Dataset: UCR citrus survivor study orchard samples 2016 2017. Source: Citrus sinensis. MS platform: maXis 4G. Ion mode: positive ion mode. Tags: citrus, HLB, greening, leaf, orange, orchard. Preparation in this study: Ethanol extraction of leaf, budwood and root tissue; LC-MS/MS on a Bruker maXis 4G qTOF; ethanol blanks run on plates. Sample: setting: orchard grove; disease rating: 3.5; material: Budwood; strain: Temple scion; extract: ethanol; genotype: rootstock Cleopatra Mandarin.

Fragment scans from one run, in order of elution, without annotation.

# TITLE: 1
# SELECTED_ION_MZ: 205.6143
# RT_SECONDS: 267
m/z (Th)	norm. int. (%)
203.111	100
202.978	6
202.043	5
201.075	4
197.081	7
196.137	8
194.106	65
194.058	4
189.112	9
187.105	5
187.066	11
186.103	10
186.065	8
185.100	20
181.114	6
180.104	6
180.071	4
172.114	11
172.092	4
170.096	8
168.088	6
164.082	5
155.071	6
153.081	5
144.045	5
129.058	6
127.053	7
119.019	5

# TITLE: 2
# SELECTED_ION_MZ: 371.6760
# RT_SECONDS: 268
m/z (Th)	norm. int. (%)
371.681	100
369.173	4
368.889	6
357.204	5
350.167	7
349.660	13
348.687	7
343.080	5
341.170	6
336.172	6
329.237	6
328.159	5
327.157	10
327.111	4
320.909	5
315.089	4
314.136	5
301.139	6
297.118	4
287.113	5
262.117	6
259.125	4
259.076	4
253.141	6
246.120	5
243.118	7
177.055	14
152.943	5

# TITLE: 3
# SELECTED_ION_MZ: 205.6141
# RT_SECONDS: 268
m/z (Th)	norm. int. (%)
203.111	45
203.056	6
194.105	100
193.913	5
190.081	8
189.113	16
185.097	38
184.963	9
181.039	7
180.103	10
176.095	20
173.100	10
172.111	17
171.068	7
170.099	16
164.080	10
163.022	9
159.095	8
158.073	12
155.083	7
154.075	10
152.058	10
143.995	6
143.056	7
141.055	10
137.049	8
131.036	9
95.080	9

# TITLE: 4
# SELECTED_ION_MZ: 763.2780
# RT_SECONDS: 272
m/z (Th)	norm. int. (%)
763.289	26
703.262	20
557.245	29
516.244	25
515.232	100
487.236	21
471.239	36
469.218	30
456.205	20
455.212	40
411.216	20
395.112	28
349.176	20
306.181	21
265.117	21
245.120	24
231.048	50
207.061	20
205.053	23
187.075	24
179.028	21
177.130	26
171.117	21
171.083	20
161.060	43
127.038	55
124.083	19
109.027	26

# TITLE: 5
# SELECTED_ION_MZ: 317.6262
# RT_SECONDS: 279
m/z (Th)	norm. int. (%)
295.115	14
283.101	100
269.101	16
264.106	14
253.088	15
252.095	35
247.106	20
247.036	15
243.093	15
239.109	22
239.087	18
238.106	64
233.105	17
229.097	42
222.088	22
217.121	19
216.117	15
206.073	17
197.080	16
188.982	15
186.052	16
181.070	17
167.074	14
164.059	17
162.992	21
160.023	15
149.057	22
97.990	17

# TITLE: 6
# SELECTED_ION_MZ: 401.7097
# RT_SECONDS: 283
m/z (Th)	norm. int. (%)
401.708	100
388.224	14
387.716	32
378.157	12
359.205	11
358.684	13
343.187	14
336.890	14
334.682	17
314.875	13
313.043	12
299.257	12
297.145	15
284.144	14
259.138	13
252.072	11
246.104	13
235.877	12
213.989	11
191.097	15
181.051	12
145.024	12
142.108	11
137.023	22
130.063	22
87.100	18
86.096	46
85.061	13

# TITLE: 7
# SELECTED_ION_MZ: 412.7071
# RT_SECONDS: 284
m/z (Th)	norm. int. (%)
412.707	10
411.205	9
410.701	42
410.197	100
388.893	7
368.889	5
360.682	4
234.073	4
130.064	12

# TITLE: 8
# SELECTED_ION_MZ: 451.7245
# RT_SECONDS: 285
m/z (Th)	norm. int. (%)
451.726	100
443.076	6
438.222	11
437.724	14
419.862	9
411.883	7
402.716	7
402.679	7
370.890	15
369.923	10
351.660	7
346.175	7
345.677	12
344.898	7
339.360	6
320.256	6
305.138	8
285.987	7
272.143	7
270.125	8
262.096	7
221.090	7
195.101	6
180.075	8
177.098	8
172.109	6
168.100	6
137.092	6

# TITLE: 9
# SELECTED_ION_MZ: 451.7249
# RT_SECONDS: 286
m/z (Th)	norm. int. (%)
451.725	100
437.724	12
432.895	6
425.973	5
415.722	4
407.237	7
407.192	6
402.695	5
400.866	9
394.840	10
355.931	6
346.195	11
344.656	4
339.187	5
324.650	8
315.144	6
305.109	5
297.872	5
254.890	5
243.107	5
220.976	4
215.036	6
206.075	6
179.114	4
177.102	4
156.993	4
140.067	5
137.001	4

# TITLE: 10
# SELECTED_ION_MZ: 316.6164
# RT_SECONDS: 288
m/z (Th)	norm. int. (%)
315.088	4
305.109	6
294.104	20
291.098	10
285.095	7
283.094	8
282.301	4
282.092	100
275.095	4
273.088	18
260.101	9
251.093	7
223.078	4
216.087	4
212.073	5
207.088	8
202.092	4
200.074	5
149.057	19

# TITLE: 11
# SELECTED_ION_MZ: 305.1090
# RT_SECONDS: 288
m/z (Th)	norm. int. (%)
294.102	21
294.073	11
283.126	9
282.094	100
280.092	11
264.104	11
262.103	12
260.120	9
259.098	17
252.203	11
252.081	10
251.092	11
233.054	12
229.084	15
219.037	10
218.050	9
214.114	15
206.059	9
194.069	11
193.017	11
189.023	9
171.081	9
153.064	9
131.974	13
121.063	9
96.089	10
95.049	23
81.035	11

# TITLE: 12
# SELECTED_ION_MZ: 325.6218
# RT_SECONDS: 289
m/z (Th)	norm. int. (%)
303.089	22
302.094	52
297.119	19
294.099	40
286.108	20
285.111	20
284.823	24
282.092	100
273.089	17
259.103	22
253.044	17
249.097	20
224.076	15
221.022	17
211.059	17
208.073	22
203.058	16
194.040	18
189.090	15
178.001	16
171.109	19
170.080	29
165.023	25
159.074	16
145.069	15
115.962	18
85.064	31
84.959	17

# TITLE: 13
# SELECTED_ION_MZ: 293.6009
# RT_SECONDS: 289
m/z (Th)	norm. int. (%)
283.128	11
282.750	12
282.095	100
260.764	8
252.144	19
237.078	9
236.869	6
229.073	8
217.075	8
216.077	7
215.086	8
210.060	6
208.070	8
208.040	6
205.070	8
197.065	7
195.120	8
179.076	8
169.997	12
168.087	6
165.035	6
157.031	7
153.021	7
147.083	9
146.110	6
107.044	8
95.049	15
79.054	6

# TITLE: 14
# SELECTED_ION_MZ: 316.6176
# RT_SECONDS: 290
m/z (Th)	norm. int. (%)
305.117	5
294.103	16
291.098	9
285.098	5
282.093	100
273.087	7
246.082	5
241.032	4
229.080	4
161.061	5
149.058	10
95.013	5

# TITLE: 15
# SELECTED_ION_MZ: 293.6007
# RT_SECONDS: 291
m/z (Th)	norm. int. (%)
291.100	14
285.097	31
282.092	100
282.019	10
273.056	10
272.111	15
269.070	11
263.058	12
261.081	14
260.087	10
251.066	27
246.079	10
243.006	9
239.065	17
234.066	12
229.092	11
228.060	9
224.087	10
220.088	9
207.081	11
203.018	11
186.079	10
175.122	12
155.056	14
137.055	19
122.095	9
116.000	11
107.086	10

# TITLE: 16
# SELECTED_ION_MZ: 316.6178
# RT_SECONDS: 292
m/z (Th)	norm. int. (%)
305.109	4
295.090	7
294.102	20
291.097	11
285.052	4
283.087	12
283.049	4
282.155	5
282.092	100
273.837	5
273.084	17
244.060	6
242.076	6
242.040	6
238.085	6
233.088	7
228.189	4
225.049	5
224.085	8
213.068	7
211.085	8
208.059	4
197.097	6
150.072	7
149.057	15
141.038	4
135.038	5
128.060	5

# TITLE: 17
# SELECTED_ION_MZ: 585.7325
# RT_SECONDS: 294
m/z (Th)	norm. int. (%)
585.736	100
584.152	4
579.254	3
578.884	3
578.741	8
578.256	3
576.748	3
569.238	4
554.208	4
550.253	5
537.297	4
529.685	4
507.675	3
498.197	3
487.113	3
482.892	3
472.197	5
457.677	5
453.194	3
416.467	3
368.163	4
357.127	6
353.398	3
289.143	3
221.187	3
170.060	4
130.063	12
99.985	3

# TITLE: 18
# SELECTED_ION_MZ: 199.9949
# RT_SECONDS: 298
m/z (Th)	norm. int. (%)
199.998	100
198.067	10
195.982	16
194.973	8
192.068	16
189.986	12
181.947	14
178.067	12
177.976	8
176.984	13
176.965	11
176.011	6
174.995	9
168.964	12
158.970	32
158.944	15
158.069	12
157.083	17
155.982	12
147.116	11
125.001	13
106.983	5

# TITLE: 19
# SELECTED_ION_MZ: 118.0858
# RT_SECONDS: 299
m/z (Th)	norm. int. (%)
118.086	100
112.952	5

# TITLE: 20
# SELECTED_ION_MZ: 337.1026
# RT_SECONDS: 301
m/z (Th)	norm. int. (%)
337.099	100
335.153	12
322.067	10
312.927	24
303.078	11
299.078	11
298.884	15
295.072	11
294.910	15
276.231	12
275.065	12
271.927	19
270.924	11
269.928	11
268.224	10
264.116	13
252.100	17
243.094	11
243.050	10
234.089	13
229.106	17
228.100	12
224.905	10
204.999	10
199.151	10
185.067	13
161.055	10
119.082	10

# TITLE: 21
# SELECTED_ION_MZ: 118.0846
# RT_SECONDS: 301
m/z (Th)	norm. int. (%)
118.087	100
113.962	3
104.034	12
98.004	8

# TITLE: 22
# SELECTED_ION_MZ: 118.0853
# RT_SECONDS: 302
m/z (Th)	norm. int. (%)
118.123	13
118.087	100
116.978	6

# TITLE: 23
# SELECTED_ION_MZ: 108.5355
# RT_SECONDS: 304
m/z (Th)	norm. int. (%)
107.026	11
105.015	16
98.133	5
97.945	7
96.098	5
96.055	6
96.008	51
95.008	5
87.003	100
82.027	8
78.000	11

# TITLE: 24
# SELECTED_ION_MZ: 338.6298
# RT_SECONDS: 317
m/z (Th)	norm. int. (%)
337.101	51
286.101	18
282.109	34
273.107	52
265.089	18
264.097	37
259.112	18
256.084	18
252.100	35
243.095	87
234.090	87
229.098	22
225.088	26
221.094	21
216.112	57
213.087	20
176.022	57
161.059	25
158.010	70
153.005	44
140.000	42
135.080	18
134.996	49
121.101	17
116.986	76
98.974	100
95.049	23
81.032	31

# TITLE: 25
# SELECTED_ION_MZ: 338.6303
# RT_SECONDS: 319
m/z (Th)	norm. int. (%)
337.101	81
282.111	14
273.108	34
264.103	22
259.111	23
252.100	26
243.097	62
234.091	78
229.100	25
225.087	32
222.093	23
221.097	22
220.094	27
217.121	17
216.115	37
208.074	16
195.070	14
176.021	61
159.080	15
158.011	100
155.086	13
153.006	33
140.000	23
135.079	33
134.996	28
116.985	71
98.973	41
81.033	25

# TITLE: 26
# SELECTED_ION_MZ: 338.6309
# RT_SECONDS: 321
m/z (Th)	norm. int. (%)
337.103	100
337.021	8
326.682	6
325.100	7
308.986	7
304.100	8
296.898	7
293.073	8
292.939	6
277.158	10
273.102	6
257.095	10
254.866	7
252.097	9
243.096	7
234.088	12
222.087	6
204.082	8
202.125	7
187.111	6
183.067	6
180.062	8
176.020	26
159.121	6
158.008	12
152.996	7
116.986	6
81.031	7

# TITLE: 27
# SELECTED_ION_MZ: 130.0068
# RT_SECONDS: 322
m/z (Th)	norm. int. (%)
130.010	100
127.001	44
120.023	60
118.003	30
113.061	30
108.988	61
88.977	22
84.079	35

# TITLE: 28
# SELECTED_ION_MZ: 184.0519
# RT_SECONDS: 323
m/z (Th)	norm. int. (%)
184.054	22
182.043	14
179.046	43
174.031	16
172.970	21
170.040	100
159.967	35
156.136	14
152.027	13
143.023	19
142.983	43
141.953	17
141.072	16
139.052	14
137.971	13
133.986	11
125.971	10
117.979	14
113.960	16
97.969	16
95.085	13

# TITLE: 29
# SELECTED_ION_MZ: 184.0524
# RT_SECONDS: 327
m/z (Th)	norm. int. (%)
184.053	23
182.051	14
181.043	11
179.041	34
179.020	15
178.179	12
175.045	10
171.081	6
170.038	85
163.962	11
163.000	8
161.034	100
160.996	10
155.041	13
153.086	12
152.025	23
147.040	12
146.031	10
143.986	11
142.977	18
141.952	14
133.980	14
129.885	6
128.063	21
128.042	8
118.945	13
117.979	13

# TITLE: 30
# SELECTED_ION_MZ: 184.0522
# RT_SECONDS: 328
m/z (Th)	norm. int. (%)
184.050	10
182.050	14
179.047	55
178.976	6
174.974	6
173.192	4
173.043	19
171.905	5
170.043	100
162.041	13
161.036	52
159.965	28
156.138	19
154.954	10
153.065	11
152.020	16
150.024	11
143.979	11
143.028	11
142.985	29
141.936	8
134.946	9
133.977	17
117.980	6
113.964	9
97.963	10

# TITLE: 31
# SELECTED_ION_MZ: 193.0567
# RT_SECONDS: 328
m/z (Th)	norm. int. (%)
193.056	30
184.056	41
183.947	5
182.060	10
179.045	42
174.061	19
171.050	14
170.983	14
170.040	36
168.929	13
164.043	13
161.034	100
155.055	15
153.998	14
153.019	18
152.943	7
152.029	39
144.097	12
142.046	11
140.973	18
129.054	12

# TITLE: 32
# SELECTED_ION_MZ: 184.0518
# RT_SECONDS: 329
m/z (Th)	norm. int. (%)
182.053	9
179.045	9
174.971	6
170.040	100
169.976	12
162.973	12
162.063	10
162.042	11
162.005	6
161.037	49
160.989	9
159.969	17
157.063	7
156.138	6
153.065	7
153.032	9
152.172	9
152.032	9
147.018	11
145.101	7
145.006	11
142.983	8
121.013	13
101.948	9

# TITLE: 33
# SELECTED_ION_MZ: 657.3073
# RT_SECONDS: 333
m/z (Th)	norm. int. (%)
657.310	100
648.880	3
602.780	3
570.398	4
563.767	3
545.271	4
528.775	3
525.706	3
476.811	3
453.211	6
437.825	3
432.843	3
420.500	3
415.189	3
414.139	3
413.176	17
396.446	5
391.854	3
325.881	4
321.008	3
267.120	7
245.134	3
228.089	4
227.090	7
203.008	3
187.096	4
169.054	3
147.043	2

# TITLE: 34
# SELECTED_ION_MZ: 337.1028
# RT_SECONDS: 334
m/z (Th)	norm. int. (%)
337.108	100
335.213	10
335.075	8
326.917	9
323.069	9
314.927	10
308.907	10
308.115	9
279.071	10
261.872	8
261.066	35
245.141	8
242.912	9
222.037	9
221.029	14
215.072	8
210.091	14
203.010	9
188.098	8
169.084	9
168.002	7
167.002	10
141.090	16
133.102	8
133.078	8
129.053	16
127.111	7
111.043	10

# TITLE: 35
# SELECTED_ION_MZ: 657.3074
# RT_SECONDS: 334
m/z (Th)	norm. int. (%)
657.310	100
632.840	3
572.583	3
513.423	4
504.739	2
502.813	3
493.978	3
453.218	8
443.078	3
429.833	3
420.266	3
419.837	3
413.457	3
413.176	22
402.456	3
389.018	3
366.885	3
337.148	3
317.793	3
280.969	3
279.236	3
245.133	8
229.130	3
227.124	3
227.088	11
187.093	3
169.087	5
129.058	2

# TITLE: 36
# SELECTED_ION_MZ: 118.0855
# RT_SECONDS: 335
m/z (Th)	norm. int. (%)
118.084	100
96.998	9
79.054	13

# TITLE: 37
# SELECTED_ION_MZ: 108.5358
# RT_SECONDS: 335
m/z (Th)	norm. int. (%)
105.011	32
96.007	100
87.002	45

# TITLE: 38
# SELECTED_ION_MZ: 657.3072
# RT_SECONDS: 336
m/z (Th)	norm. int. (%)
657.309	100
655.393	2
655.294	2
573.115	2
568.620	3
534.921	3
532.303	2
500.439	2
476.292	3
474.121	2
466.824	2
453.213	12
452.110	2
449.026	3
431.225	3
430.966	2
414.150	2
413.182	12
413.133	3
391.032	2
361.873	2
335.065	2
320.019	2
289.990	2
249.106	2
245.136	12
227.092	4
187.100	3

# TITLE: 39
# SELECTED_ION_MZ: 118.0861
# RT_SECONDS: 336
m/z (Th)	norm. int. (%)
118.122	8
118.085	100

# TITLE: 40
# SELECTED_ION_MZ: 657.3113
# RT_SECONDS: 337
m/z (Th)	norm. int. (%)
657.305	100
637.538	3
599.261	6
589.045	4
581.774	5
559.881	3
543.794	4
521.271	4
493.279	4
492.307	3
471.207	3
462.931	3
453.203	16
453.161	6
414.183	6
413.178	15
383.887	3
333.048	4
310.159	4
286.103	3
245.135	7
227.087	6
169.032	4
147.002	5
130.059	4
129.052	4
107.076	6
83.021	3

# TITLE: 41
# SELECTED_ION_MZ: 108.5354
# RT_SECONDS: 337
m/z (Th)	norm. int. (%)
101.749	5
100.023	9
98.512	100
96.008	28
95.023	14

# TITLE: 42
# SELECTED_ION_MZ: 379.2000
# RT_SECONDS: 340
m/z (Th)	norm. int. (%)
379.202	100
377.114	5
357.904	2
351.164	3
350.155	13
330.195	3
326.886	3
318.879	2
308.908	3
299.085	3
297.860	2
290.904	4
255.028	2
241.127	4
240.125	11
239.120	2
234.226	2
230.082	9
226.096	3
225.103	15
211.129	2
211.083	2
181.092	2
152.886	2
148.072	7
121.062	2
120.041	9
111.044	4

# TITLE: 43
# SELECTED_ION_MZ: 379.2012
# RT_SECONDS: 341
m/z (Th)	norm. int. (%)
379.200	100
367.365	2
364.194	3
361.858	2
359.859	2
352.171	5
351.156	3
350.161	9
350.081	2
338.893	3
335.140	2
308.914	3
290.898	3
285.328	3
283.900	2
270.169	2
269.165	2
241.127	3
240.127	6
239.117	2
230.087	4
226.103	2
225.102	4
224.109	2
211.126	2
179.065	2
148.075	11
111.043	2

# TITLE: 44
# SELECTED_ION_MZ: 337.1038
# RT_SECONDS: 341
m/z (Th)	norm. int. (%)
337.104	100
332.032	5
329.041	6
324.893	5
321.242	4
319.910	5
314.929	5
312.922	8
308.911	4
307.139	6
298.127	7
298.076	6
296.913	16
289.891	6
284.956	8
276.208	5
270.862	6
264.931	5
261.878	5
255.201	5
248.939	5
242.910	6
234.094	4
207.052	6
188.073	4
186.073	5
175.148	7
148.078	5

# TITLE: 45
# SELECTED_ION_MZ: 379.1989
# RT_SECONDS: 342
m/z (Th)	norm. int. (%)
379.201	100
376.900	4
359.071	5
354.153	4
353.072	3
352.923	4
350.857	3
350.162	23
345.000	4
338.088	4
336.981	3
329.887	4
318.122	4
316.085	4
309.896	4
305.232	5
289.911	4
286.947	4
269.168	4
246.033	4
240.124	10
239.117	5
226.104	3
215.071	4
211.125	11
208.968	4
176.103	3
148.077	4

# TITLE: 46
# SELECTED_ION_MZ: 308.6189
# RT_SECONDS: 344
m/z (Th)	norm. int. (%)
301.076	12
288.103	13
286.114	17
274.085	14
265.091	14
264.110	16
255.095	12
253.103	14
252.101	38
249.069	12
244.112	21
243.095	100
234.090	41
228.084	13
226.083	14
226.054	13
225.084	24
222.076	23
217.066	20
213.028	20
205.047	18
194.056	12
193.082	13
190.001	13
173.103	12
165.056	13
131.033	12
95.048	17

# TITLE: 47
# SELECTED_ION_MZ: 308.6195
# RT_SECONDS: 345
m/z (Th)	norm. int. (%)
275.113	15
274.087	17
265.087	15
261.012	12
256.081	19
255.111	21
247.082	13
243.094	100
239.116	11
234.093	63
232.177	11
230.111	12
229.099	37
229.077	22
227.056	11
225.083	11
217.059	15
214.051	20
213.068	11
212.092	12
212.032	17
199.074	12
193.166	14
185.097	12
183.079	11
167.055	15
159.077	19
119.085	11

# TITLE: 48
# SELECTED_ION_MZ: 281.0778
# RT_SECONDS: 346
m/z (Th)	norm. int. (%)
281.075	100
278.920	13
270.928	13
266.144	12
260.906	9
260.098	8
259.080	12
257.114	15
249.904	14
242.932	13
241.048	11
238.128	10
234.901	8
233.157	9
220.055	7
219.010	9
217.038	13
200.051	14
183.994	8
159.064	10
157.102	8

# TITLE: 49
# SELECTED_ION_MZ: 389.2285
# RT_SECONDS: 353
m/z (Th)	norm. int. (%)
389.232	100
380.194	5
370.883	8
369.843	7
368.186	6
357.073	5
356.086	10
354.911	5
349.012	5
341.056	5
332.082	5
331.079	21
329.879	5
327.187	5
326.072	7
325.034	5
314.076	5
310.909	5
308.901	9
304.972	5
281.919	5
271.023	5
264.303	7
261.190	5
256.132	6
254.055	6
205.037	5
199.039	6

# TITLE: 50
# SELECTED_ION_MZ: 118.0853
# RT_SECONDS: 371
m/z (Th)	norm. int. (%)
118.084	100
99.001	6

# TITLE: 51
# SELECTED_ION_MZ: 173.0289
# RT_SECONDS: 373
m/z (Th)	norm. int. (%)
171.044	12
170.044	6
152.894	7
151.986	4
150.012	100
149.975	7
149.035	8
148.085	10
143.991	12
132.009	11
130.035	7
